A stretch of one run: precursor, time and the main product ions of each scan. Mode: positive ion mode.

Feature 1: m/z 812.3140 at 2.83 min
209.081:999 177.054:290 191.070:163 195.065:149 149.060:85

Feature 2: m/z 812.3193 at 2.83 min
209.081:999 177.054:282 191.070:158 195.065:142 149.060:80

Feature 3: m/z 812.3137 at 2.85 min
209.081:999 177.054:280 191.070:158 195.065:144 149.060:82

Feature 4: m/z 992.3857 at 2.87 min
209.081:999 177.054:246 191.070:152 195.065:134 149.060:65

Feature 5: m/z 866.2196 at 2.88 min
209.081:999 410.029:646 307.997:644 191.070:390 263.971:292 177.055:226 235.976:177 195.065:159 322.014:150 294.003:148 520.088:133 340.025:122 149.060:96 275.993:92

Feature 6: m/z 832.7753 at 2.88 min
209.081:999 210.084:457 211.086:208 177.054:173 195.065:122 429.136:83 178.058:66 149.060:53 196.068:51 191.070:50 426.128:46

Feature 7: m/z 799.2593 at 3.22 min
411.126:999 271.060:191 231.062:109 217.047:60 411.201:52 411.191:37 199.036:31

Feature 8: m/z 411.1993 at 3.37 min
411.198:999 231.063:294 199.036:123 203.052:110 249.148:23 213.052:21 353.157:15 231.137:15 214.152:13 97.029:10 85.029:9

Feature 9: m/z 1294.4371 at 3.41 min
163.039:999 319.117:620 301.107:295 283.096:193 325.092:136 255.101:56 85.029:47 145.028:43 265.086:43

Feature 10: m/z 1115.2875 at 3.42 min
163.039:999 469.113:674 451.102:264 121.029:184 315.050:171 287.055:87 325.091:77 97.029:64 145.028:59 85.029:47 269.044:46 289.070:37 135.044:36

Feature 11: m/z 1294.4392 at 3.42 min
163.039:999 319.117:621 301.107:285 283.096:184 325.092:158 255.101:64 145.028:56 85.029:45 265.085:45

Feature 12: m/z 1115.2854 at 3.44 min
163.039:999 469.112:695 451.102:280 121.029:147 315.050:136 325.091:96 287.054:86 97.029:54 289.070:52 145.028:49 85.029:40 135.044:32 269.045:32

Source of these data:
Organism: Stachytarpheta cayennensis
Instrument: Q Exactive
Preparation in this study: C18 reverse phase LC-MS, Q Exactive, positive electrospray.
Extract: methanol-water (4:1)
Latitude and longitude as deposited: 21.62 N, 158.01 W
Material: plant
Method: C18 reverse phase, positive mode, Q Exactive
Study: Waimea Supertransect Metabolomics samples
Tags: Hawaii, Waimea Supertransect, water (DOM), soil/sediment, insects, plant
